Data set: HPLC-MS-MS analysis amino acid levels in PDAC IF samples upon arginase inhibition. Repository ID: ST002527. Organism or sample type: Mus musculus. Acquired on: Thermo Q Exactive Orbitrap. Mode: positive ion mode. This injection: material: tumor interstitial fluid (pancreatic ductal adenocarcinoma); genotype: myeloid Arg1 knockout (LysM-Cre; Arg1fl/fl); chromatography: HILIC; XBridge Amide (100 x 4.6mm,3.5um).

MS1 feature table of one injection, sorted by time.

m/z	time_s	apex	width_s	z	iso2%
167.0580	619	1.5e5	6	-	-
104.0082	619	1.5e5	29	-	-
186.9120	619	1.3e5	25	-	-
310.9124	619	1.1e5	10	-	-
272.9564	619	1.0e5	14	-	-
298.1365	619	9.9e4	14	-	-
250.1775	619	9.2e4	9	-	-
351.9751	619	9.1e4	17	-	-
247.0035	619	8.4e4	25	-	-
151.0839	619	8.2e4	12	-	-
442.9607	619	8.1e4	22	-	-
304.0072	619	8.0e4	14	-	-
187.0697	619	7.0e4	25	-	-
337.8984	619	6.3e4	12	-	-
320.1185	619	6.1e4	9	-	-
178.0236	619	5.6e4	13	-	-
323.0018	619	5.3e4	19	-	-
370.9725	619	5.2e4	15	-	-
262.9813	620	6.5e5	45	1	-
223.9457	620	6.4e5	22	-	-
122.9453	620	2.3e5	32	-	-
266.9226	620	2.2e5	13	-	-
168.9458	620	1.8e5	13	-	-
360.9575	620	1.3e5	21	-	-
156.0417	620	1.1e5	16	-	-
265.9305	620	1.1e5	13	-	-
205.1181	620	9.2e4	12	-	-
203.9619	620	8.5e4	31	-	-
153.0631	620	7.6e4	23	-	-
313.9359	620	7.4e4	10	-	-
327.9302	620	6.8e4	12	-	-
345.9407	620	6.4e4	12	-	-
128.9587	620	6.1e4	9	-	-
345.9872	620	5.6e4	9	-	-
138.1157	620	5.1e4	50	-	-
192.0395	620	5.1e4	28	-	-
296.9176	620	4.4e4	10	-	-
288.9301	620	4.0e4	7	-	-
180.9783	622	2.0e5	34	-	-
234.9172	622	1.5e5	16	-	-
218.9169	622	1.2e5	16	-	-
241.0308	622	1.0e5	51	-	-
109.0759	622	8.0e4	25	-	-
329.9099	622	5.1e4	7	-	-
245.1145	622	4.6e4	81	-	-
142.0860	622	4.5e4	85	-	-
78.9556	623	9.9e5	31	-	-
123.0551	623	8.4e5	95	-	-
160.9011	623	5.9e5	28	-	-
283.9665	623	1.6e5	23	-	-
113.0837	623	1.3e5	12	-	-
239.9197	623	8.5e4	30	-	-
250.8914	623	7.9e4	15	-	-
142.0311	623	7.1e4	27	-	-
281.9040	623	6.8e4	18	-	-
226.9041	623	6.4e4	16	-	-
266.1595	623	6.0e4	22	-	-
343.9785	623	5.6e4	21	-	-
364.9642	623	5.4e4	16	-	-
242.8781	623	5.0e4	12	-	-
240.0152	623	3.9e4	24	-	-
222.0046	625	9.5e5	34	1	-
95.0603	625	5.8e5	18	1	-
158.9218	625	3.4e5	55	-	-
211.2728	625	2.3e5	21	-	-
276.1549	625	2.1e5	21	-	-
327.0085	625	1.8e5	23	-	-
105.1102	625	1.4e5	59	-	-
392.0426	625	1.2e5	13	-	-
243.9484	625	1.2e5	18	-	-
348.9903	625	1.2e5	21	-	-
184.9195	625	1.1e5	21	-	-
162.8992	625	8.0e4	22	-	-
263.9383	625	7.8e4	18	-	-
302.9733	625	7.3e4	21	-	-
202.8856	625	6.7e4	19	-	-
216.2260	625	6.6e4	16	-	-
120.9402	625	4.0e4	12	-	-
137.0708	625	4.0e4	50	-	-
146.1589	626	5.8e4	24	-	-
129.1042	626	4.1e4	7	-	-
142.0203	627	9.1e4	12	-	-
350.0319	629	4.9e4	7	-	-
169.0970	629	4.8e4	95	-	-
200.8937	629	4.1e4	25	-	-
179.9821	630	7.7e5	49	-	-
288.0578	630	6.1e5	22	-	-
310.0396	630	3.8e5	16	-	-
326.0134	630	2.5e5	24	-	-
305.0267	630	2.3e5	25	-	-
278.9550	630	2.2e5	28	-	-
217.9378	630	1.3e5	61	-	-
268.0293	630	9.4e4	19	-	-
261.1306	630	8.0e4	29	-	-
321.9222	630	6.3e4	27	-	-
391.0371	630	6.1e4	15	-	-
168.9634	630	6.1e4	18	-	-
181.9803	630	5.2e4	41	-	-
261.9762	630	4.7e4	24	-	-
183.1127	630	4.1e4	89	-	-
96.9276	630	3.9e4	82	-	-
244.0108	632	6.1e5	45	1	-
283.0449	632	2.6e5	25	-	-
348.0690	632	1.1e5	44	-	-
217.1043	632	8.9e4	92	-	-
196.8774	632	8.4e4	82	-	-
281.0206	632	8.2e4	61	-	-
187.1549	632	7.2e4	16	-	-
285.9952	632	6.5e4	21	-	-
415.2103	632	6.3e4	37	-	-
248.1696	632	6.1e4	18	-	-
206.0469	632	5.9e4	6	-	-
259.9225	632	5.7e4	25	-	-
342.9824	632	5.2e4	21	-	-
284.0030	632	4.5e4	36	-	-
225.1231	632	4.3e4	21	-	-
179.9943	632	4.2e4	78	-	-
160.1330	633	9.6e5	46	1	-
176.1133	633	2.2e5	141	-	-
130.0497	633	9.3e4	95	-	-
170.0573	633	7.4e4	43	-	-
99.0552	633	5.8e4	138	-	-
258.1097	633	5.7e4	32	-	-
143.0234	633	4.5e4	29	-	-
407.0114	633	3.9e4	12	-	-
156.0766	635	5.0e5	70	-	-
369.0554	635	1.5e5	21	-	-
148.0602	635	1.2e5	95	-	-
142.0320	635	8.4e4	43	-	-
117.0842	635	7.3e4	135	-	-
301.9691	635	5.3e4	21	-	-
184.0623	636	1.1e5	25	-	-
262.1395	638	4.4e4	12	-	-
165.0878	639	4.2e5	62	-	-
165.0131	639	5.5e4	10	-	-
299.9405	639	5.1e4	28	-	-
347.0735	641	3.4e5	42	-	-
184.0644	641	3.3e5	19	-	-
162.1122	641	1.9e5	95	-	-
198.0885	641	1.5e5	56	-	-
264.0135	641	1.4e5	49	-	-
341.9871	641	1.0e5	72	-	-
364.0433	641	9.3e4	66	-	-
206.0448	641	7.0e4	45	-	-
243.0989	641	6.5e4	91	-	-
266.0107	641	5.0e4	18	-	-
246.0088	641	4.1e4	45	-	-
325.0917	642	4.1e5	51	1	-
304.0315	642	2.1e5	70	-	-
183.9814	642	6.1e4	33	-	-
146.9816	642	5.6e4	10	-	-
173.0210	642	5.0e4	75	-	-
284.0319	642	4.5e4	45	-	-
181.1196	642	3.9e4	59	-	-
188.1754	644	2.0e5	141	-	-
184.0584	644	8.8e4	30	-	-
385.0295	644	7.5e4	52	-	-
305.1564	644	5.1e4	24	-	-
258.6622	644	4.2e4	18	-	-
184.0436	651	5.7e4	21	-	-
242.6415	653	1.8e5	12	2	-
147.0780	653	9.2e4	34	-	-
242.1259	654	2.0e5	60	-	-
185.0704	654	1.4e5	69	-	-
262.0502	654	1.4e5	66	-	-
484.2754	654	1.2e5	10	1	-
342.0614	654	4.5e4	53	-	-
367.1384	656	5.4e5	52	-	-
259.9848	656	1.1e5	67	-	-
124.9997	656	9.1e4	73	-	-
184.0864	656	8.9e4	39	-	-
405.0943	656	5.6e4	47	-	-
184.1038	656	4.9e4	10	-	-
380.0172	656	4.5e4	57	-	-
123.0551	657	8.8e5	13	-	-
389.1204	657	1.7e5	54	-	-
279.9873	657	1.1e5	54	-	-
132.0767	657	9.0e4	39	-	-
184.0892	657	5.4e4	62	-	-
184.0816	659	3.2e5	70	-	-
399.1435	659	2.3e5	28	-	-
363.0479	659	7.1e4	46	-	-
203.0469	659	4.3e4	33	-	-
176.1389	660	5.2e4	94	-	-
147.0781	662	8.5e4	10	-	-
184.0797	663	3.1e5	54	-	-
184.1638	663	5.8e4	63	-	-
184.0663	665	3.2e5	56	-	-
172.1189	665	5.8e4	76	-	-
368.1420	665	5.8e4	49	-	-
184.1006	665	5.4e4	45	-	-
281.9846	665	4.6e4	81	-	-
282.0408	666	1.5e5	67	-	-
323.0673	666	1.2e5	64	-	-
155.0869	666	9.0e4	70	-	-
400.1470	666	4.1e4	31	-	-
142.0216	666	4.0e4	33	-	-
164.0737	668	2.7e5	27	1	-
98.9748	668	4.7e4	69	-	-
196.9522	669	9.4e4	79	-	-
184.0547	669	5.1e4	42	-	-
147.0781	671	1.1e5	8	-	-
184.1031	675	4.1e4	43	-	-
200.0422	675	4.0e4	56	-	-
140.0017	677	5.1e5	198	-	-
147.0782	678	1.2e5	12	-	-
434.8914	678	7.2e4	15	-	-
176.8750	678	5.3e4	81	-	-
351.1575	678	4.8e4	27	-	-
337.1451	683	5.1e4	100	-	-
117.1133	684	2.4e5	72	-	-
149.1283	686	3.2e5	17	-	-
153.0899	686	2.9e5	69	-	-
247.2093	686	3.9e4	69	-	-
286.2484	689	1.7e5	57	1	-
279.6856	689	1.1e5	32	2	-
302.2430	689	4.2e4	76	-	-
225.1318	689	4.0e4	26	-	-
127.1228	690	1.9e5	64	-	-
195.1226	690	1.3e5	103	-	-
147.0780	690	8.8e4	8	-	-
395.1947	690	4.5e4	67	-	-
174.8956	693	9.4e4	63	-	-
218.9839	693	4.0e4	48	-	-
146.9800	695	9.6e4	15	-	-
259.0597	695	4.5e4	75	-	-
138.1156	695	4.0e4	61	-	-
123.0551	696	9.3e5	94	-	-
184.0458	698	6.5e4	48	-	-
345.0772	698	4.8e4	68	-	-
128.0815	699	4.8e4	39	-	-
139.1227	699	4.0e4	47	-	-
204.1470	702	8.2e4	34	-	-
320.0044	702	4.5e4	22	-	-
168.1388	704	7.9e4	24	-	-
146.1709	704	5.3e4	24	-	-
316.1620	704	4.0e4	18	-	-
79.9896	705	8.7e5	40	-	-
140.1679	705	1.4e5	7	-	-
361.1281	707	9.1e4	25	-	-
282.0483	707	6.2e4	32	-	-
172.1330	707	4.3e4	98	-	-
122.0792	708	3.3e5	6	-	-
140.0465	708	1.9e5	7	-	-
281.1265	708	1.8e5	28	-	-
301.1517	708	9.7e4	25	-	-
140.8836	708	8.6e4	12	-	-
139.3381	708	7.8e4	26	-	-
122.0349	708	6.8e4	7	-	-
258.0040	708	4.8e4	26	-	-
111.0552	708	4.0e4	91	-	-
323.1730	710	8.3e5	26	-	-
140.1166	710	3.0e5	29	-	-
140.1263	710	2.3e5	18	-	-
140.0969	710	1.9e5	22	-	-
140.0875	710	1.8e5	10	-	-
122.0478	710	5.9e4	12	-	-
260.0575	710	5.7e4	38	-	-
122.0679	710	5.7e4	13	-	-
298.0962	710	5.4e4	46	-	-
200.0455	711	6.1e5	28	-	-
278.2048	711	8.0e4	20	-	-
428.2856	711	7.5e4	28	-	-
383.1107	711	6.4e4	22	-	-
134.0939	711	5.4e4	32	-	-
73.0760	711	4.7e4	90	-	-
353.1312	711	4.1e4	18	-	-
279.2081	713	9.4e5	21	-	-
178.0635	713	7.6e5	22	-	-
279.1019	713	5.1e5	37	-	-
162.0896	713	5.0e5	29	-	-
122.0803	713	3.7e5	19	-	-
140.1688	713	2.5e5	29	-	-
122.0904	713	1.7e5	25	1	-
122.0930	713	1.5e5	9	-	-
140.1182	713	1.4e5	31	-	-
184.0817	713	1.3e5	34	-	-
122.1336	713	1.1e5	28	-	-
317.1548	713	9.9e4	22	-	-
175.1438	713	7.4e4	21	-	-
122.0749	713	7.1e4	13	-	-
301.1896	713	5.3e4	16	-	-
478.2366	713	5.3e4	21	-	-
129.0656	713	5.3e4	28	-	-
202.0436	713	4.9e4	29	-	-
170.0924	713	4.9e4	101	-	-
341.0637	713	4.0e4	19	-	-
121.0940	714	6.9e5	15	-	-
122.0890	714	4.1e5	32	-	-
140.0894	714	2.7e5	18	-	-
199.1425	714	1.7e5	26	-	-
140.0615	714	1.5e5	10	-	-
345.1542	714	1.2e5	21	-	-
140.1234	714	1.2e5	23	-	-
339.1456	714	1.1e5	23	-	-
133.1331	714	9.8e4	22	-	-
122.0719	714	9.7e4	32	-	-
138.1013	714	9.6e4	25	-	-
180.0617	714	6.5e4	18	-	-
160.1079	714	6.1e4	12	-	-
255.0577	714	5.0e4	59	-	-
140.0825	714	5.0e4	19	-	-
359.1482	714	4.1e4	16	-	-
140.1278	716	2.7e5	15	-	-
122.1005	716	1.8e5	31	-	-
140.0951	716	1.5e5	25	-	-
74.0721	716	1.3e5	41	-	-
140.1215	716	1.2e5	18	-	-
122.0693	716	9.9e4	23	-	-
122.0353	716	9.2e4	16	-	-
272.1975	716	9.0e4	22	-	-
141.1117	716	8.1e4	29	-	-
184.0968	716	7.0e4	29	-	-
122.1215	716	6.7e4	22	-	-
377.1753	716	6.3e4	26	-	-
140.0713	716	6.0e4	25	-	-
212.1600	716	5.4e4	13	-	-
122.1126	716	5.2e4	15	-	-
139.9879	716	5.1e4	21	-	-
139.0988	716	5.1e4	21	-	-
133.0918	716	5.0e4	13	-	-
140.1435	716	4.9e4	32	-	-
138.1078	716	4.9e4	19	-	-
120.0800	716	4.3e4	13	-	-
121.0872	717	4.6e5	31	-	-
216.0193	717	1.9e5	23	-	-
238.0755	717	1.9e5	37	-	-
222.0980	717	1.1e5	23	-	-
163.1109	717	1.0e5	22	-	-
91.0834	717	8.7e4	29	-	-
375.1221	717	7.6e4	21	-	-
229.0947	717	4.6e4	10	-	-
418.2424	717	4.3e4	67	-	-
115.0865	719	9.7e5	50	1	-
205.1542	719	3.3e5	32	-	-
198.1608	719	1.8e5	38	-	-
456.2552	719	1.4e5	22	-	-
104.0867	719	9.0e4	22	-	-
303.1083	719	7.0e4	35	-	-
273.9779	719	6.9e4	29	-	-
77.0268	719	4.5e4	47	-	-
320.0781	719	4.5e4	22	-	-
399.1667	719	4.2e4	25	-	-
139.8768	719	4.0e4	21	-	-
298.0219	720	7.1e4	26	-	-
377.1014	720	6.4e4	22	-	-
61.0479	720	4.2e4	95	-	-
268.1628	720	4.2e4	19	-	-
140.1122	721	9.4e5	28	-	-
140.1151	721	5.7e5	25	-	-
133.1050	721	2.9e5	15	-	-
185.1165	721	1.5e5	22	-	-
260.1075	721	8.2e4	34	-	-
122.1030	721	7.9e4	29	-	-
179.1280	721	6.6e4	16	-	-
277.1041	721	6.2e4	35	-	-
276.0313	721	6.1e4	40	-	-
214.6465	721	4.9e4	19	-	-
122.1015	723	1.4e5	47	-	-
140.1199	723	1.4e5	28	-	-
130.0971	723	1.2e5	29	-	-
122.1094	723	1.2e5	13	-	-
368.1921	723	1.1e5	28	-	-
393.2850	723	9.6e4	159	-	-
358.1834	723	8.7e4	28	-	-
122.0353	723	6.9e4	20	-	-
129.0545	723	5.8e4	138	-	-
463.2598	723	5.0e4	15	-	-
123.1033	723	4.3e4	10	-	-
247.1774	723	4.0e4	26	-	-
140.0860	724	6.9e4	34	-	-
185.1379	726	1.0e5	33	-	-
294.2269	726	7.7e4	26	-	-
309.1650	726	5.3e4	25	-	-
301.1686	726	4.9e4	22	-	-
324.2269	726	4.8e4	15	-	-
260.1964	727	9.7e5	22	1	-
154.1296	727	1.7e5	25	-	-
140.1032	729	7.1e5	13	-	-
84.0807	729	5.5e5	12	-	-
184.1297	729	4.4e5	31	-	-
207.1087	729	4.3e5	34	-	-
185.1182	729	2.7e5	19	-	-
185.1198	729	2.6e5	16	-	-
175.1107	729	2.5e5	28	-	-
175.1124	729	2.5e5	27	-	-
140.0904	729	1.6e5	19	-	-
136.0999	729	1.2e5	31	-	-
147.1048	729	1.1e5	29	-	-
184.0642	729	1.1e5	10	-	-
359.2380	729	1.0e5	26	-	-
158.0924	729	9.4e4	26	-	-
167.1032	729	9.2e4	31	-	-
155.1326	729	8.7e4	22	-	-
175.1084	729	7.8e4	34	-	-
219.0811	729	7.7e4	35	-	-
253.0945	729	4.8e4	21	-	-
166.0973	729	4.6e4	21	-	-
338.1916	729	4.3e4	22	-	-
131.0894	730	3.9e5	32	-	-
